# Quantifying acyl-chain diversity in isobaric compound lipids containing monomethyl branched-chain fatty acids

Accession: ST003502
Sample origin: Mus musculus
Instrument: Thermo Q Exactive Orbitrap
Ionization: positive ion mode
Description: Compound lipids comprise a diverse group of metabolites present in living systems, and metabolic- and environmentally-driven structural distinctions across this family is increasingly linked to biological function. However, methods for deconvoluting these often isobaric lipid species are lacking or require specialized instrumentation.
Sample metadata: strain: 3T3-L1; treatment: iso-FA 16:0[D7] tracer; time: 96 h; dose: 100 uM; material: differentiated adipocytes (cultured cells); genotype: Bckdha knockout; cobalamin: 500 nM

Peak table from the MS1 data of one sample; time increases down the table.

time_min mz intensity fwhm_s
23.96 799.7509 2.8e8 9
23.96 773.7353 1.2e8 8
23.96 894.7537 1.1e7 8
23.96 855.8133 7.7e6 9
23.96 798.7448 6.5e6 8
23.96 883.8441 6.2e6 9
23.96 843.8117 5.8e6 8
23.96 841.7974 5.1e6 8
23.96 528.4998 4.5e6 9
23.98 869.8286 9.7e6 9
23.99 830.7213 6.2e6 9
24.00 825.7658 6.3e7 6
24.00 747.7193 1.4e7 8
24.03 839.6498 5.0e6 10
24.06 823.6768 4.8e7 10
24.06 547.4715 4.4e7 8
24.06 888.8003 3.9e7 8
24.06 846.7500 3.4e7 18
24.06 874.7848 2.2e7 8
24.07 818.7226 1.5e9 8
24.07 860.7696 1.1e7 10
24.07 832.7376 7.0e6 8
24.09 902.8151 1.9e7 10
24.10 521.4558 1.8e7 9
24.10 876.7974 1.4e7 13
24.10 818.6592 5.5e6 9
24.12 792.7072 8.7e8 9
24.12 766.6913 2.4e8 8
24.12 862.7844 2.7e7 9
24.12 848.7671 1.7e7 11
24.12 836.7684 9.7e6 9
24.12 834.7530 8.4e6 11
24.13 797.6617 2.1e7 12
24.16 549.4873 6.2e6 7
24.16 850.7821 6.0e6 9
24.16 519.4401 4.9e6 8
24.17 771.6463 5.1e6 9
24.19 844.7379 1.2e8 11
24.19 740.6755 2.4e7 8
24.19 868.7380 1.8e7 7
24.22 901.7979 3.2e7 8
24.22 849.6933 8.5e6 11
24.22 906.7533 4.2e6 7
24.29 787.7512 7.3e7 8
24.29 813.7667 2.8e7 10
24.32 761.7353 1.4e7 7
24.32 851.7821 1.2e7 12
24.32 478.3885 9.0e6 26
24.32 464.3729 5.4e6 25
24.32 492.4042 4.3e6 25
24.33 920.7695 1.5e7 7
24.33 436.3416 4.7e6 21
24.37 899.7085 6.7e6 7
24.39 832.7382 8.1e7 8
24.39 894.7538 6.1e7 7
24.39 837.6932 5.2e6 9
24.40 868.7381 1.3e7 7
24.40 811.6777 9.3e6 9
24.40 890.8154 3.9e6 9
24.42 806.7230 1.7e8 9
24.46 780.7072 1.4e8 8
24.46 808.8101 9.7e7 9
24.46 877.7981 2.7e7 8
24.46 903.8134 1.9e7 7
24.46 785.6622 6.8e6 7
24.46 836.7684 4.2e6 8
24.46 882.7529 4.0e6 8
24.47 782.7943 2.4e7 6
24.47 850.7843 5.3e6 9
24.47 807.8035 4.9e6 9
24.49 754.6913 2.0e7 6
24.49 839.7816 3.8e6 16
24.50 834.8254 4.2e7 6
24.52 858.7535 7.2e6 15
24.56 911.8756 2.0e7 8
24.56 1642.4862 5.5e6 6
24.56 848.7108 5.0e6 8
24.57 827.7824 1.4e9 8
24.57 897.8598 4.1e7 9
24.57 855.8111 3.6e7 10
24.57 883.8443 2.4e7 8
24.57 869.8289 1.4e7 8
24.59 826.7768 3.5e7 8
24.59 556.5310 3.2e7 8
24.59 841.7966 5.9e6 9
24.62 922.7846 4.9e6 9
24.63 801.7668 5.7e8 8
24.63 870.7535 6.0e7 6
24.63 896.7692 4.2e7 8
24.63 871.8437 2.0e7 8
24.63 857.8257 1.4e7 9
24.63 800.7608 1.4e7 7
24.63 885.8573 1.3e7 8
24.63 530.5156 7.9e6 7
24.63 843.8121 6.9e6 8
24.63 901.7241 4.0e6 7
24.64 775.7509 6.7e7 6
24.66 853.7968 7.8e7 8
24.69 888.8014 8.0e6 4
24.70 846.7536 1.1e9 7
24.70 851.7085 3.3e7 6
24.70 916.8316 2.9e7 5
24.70 874.7847 2.5e7 5
24.70 902.8163 1.6e7 5
24.70 930.8477 1.4e7 5
24.71 575.5027 2.0e7 8
24.71 910.8562 7.4e6 6
24.76 820.7385 2.8e9 8
24.76 890.8160 4.5e7 11
24.76 547.4715 3.2e7 8
24.76 876.7994 2.6e7 12
24.76 904.8267 2.4e7 16
24.76 863.7896 6.9e6 12
24.76 1628.3958 4.9e6 10
24.77 549.4872 6.3e7 8
24.80 803.7114 4.2e6 8
24.81 794.7227 8.4e8 9
24.81 825.6923 3.7e7 13
24.81 521.4558 1.6e7 9
24.81 523.4720 1.2e7 8
24.81 841.6671 4.0e6 12
24.81 1602.3834 3.8e6 8
24.83 864.8001 2.2e7 11
24.83 850.7785 1.5e7 14
24.83 796.8067 8.5e6 8
24.84 878.8139 1.2e7 12
24.85 768.7069 1.0e8 8
24.85 872.7689 5.9e7 14
24.85 799.6773 1.4e7 9
24.85 1603.3840 4.3e6 9
24.87 929.8300 8.3e6 8
24.87 838.7822 5.4e6 8
24.90 870.7526 7.0e6 8
24.91 841.7976 5.3e7 8
24.91 903.8134 3.7e7 6
24.95 815.7826 1.1e8 8
24.95 885.8593 3.9e6 8
24.97 817.8700 1.6e7 6
24.97 886.8587 6.5e6 8
24.98 879.8138 2.0e7 8
24.98 912.8733 9.5e6 7
24.98 478.3885 8.2e6 25
25.00 789.7669 5.0e7 7
25.00 827.7821 2.9e7 3
25.00 818.7238 2.0e7 3
25.00 792.7076 1.3e7 3
25.00 884.7696 4.0e6 9
25.02 843.8852 6.1e6 7
25.04 922.7850 2.2e7 7
25.04 865.7244 4.2e6 5
25.05 860.7692 5.8e7 7
25.05 464.3729 4.9e6 24
25.07 839.7090 6.8e6 10
25.08 834.7547 1.8e8 8
25.08 896.7694 3.2e7 7
25.10 931.8455 6.5e6 9
25.11 836.8415 6.3e8 8
25.11 898.7836 2.6e7 9
25.11 906.9194 2.4e7 8
25.11 864.8713 2.2e7 9
25.11 892.9039 1.4e7 8
25.11 920.9353 1.3e7 8
25.11 565.5904 6.9e6 9
25.12 835.8354 3.2e7 7
25.12 878.8876 8.3e6 8
25.14 808.7386 1.7e8 8
25.14 878.8160 6.8e6 8
25.14 892.8342 4.0e6 8
25.15 809.8187 6.0e6 7
25.15 813.6937 5.7e6 7
25.15 866.8823 4.7e6 9
25.17 810.8259 1.2e8 7
25.17 905.8293 2.7e7 9
25.17 880.9026 5.9e6 8
25.18 862.8565 2.9e7 9
25.18 879.8140 2.5e7 7
25.19 782.7226 5.4e7 5
25.19 886.7849 4.1e6 9
25.22 939.9067 1.4e7 8
25.24 855.8134 8.8e8 8
25.24 925.8915 2.8e7 7
25.24 883.8434 2.4e7 8
25.24 911.8756 1.5e7 7
25.24 584.5624 1.0e7 8
25.24 897.8600 8.0e6 7
25.25 854.8076 2.1e7 8
25.25 869.8271 4.4e6 11
25.29 556.5310 2.8e7 8
25.29 871.8447 1.2e7 8
25.29 924.8010 1.1e7 8
25.29 850.7283 3.8e6 7
25.31 829.7981 1.8e9 8
25.31 899.8753 4.2e7 8
25.31 885.8591 2.7e7 8
25.31 913.8903 2.2e7 8
25.31 558.5469 2.0e7 8
25.31 1646.5156 5.3e6 6
25.31 1641.5620 4.6e6 4
25.32 828.7925 4.7e7 7
25.32 859.8339 1.0e7 12
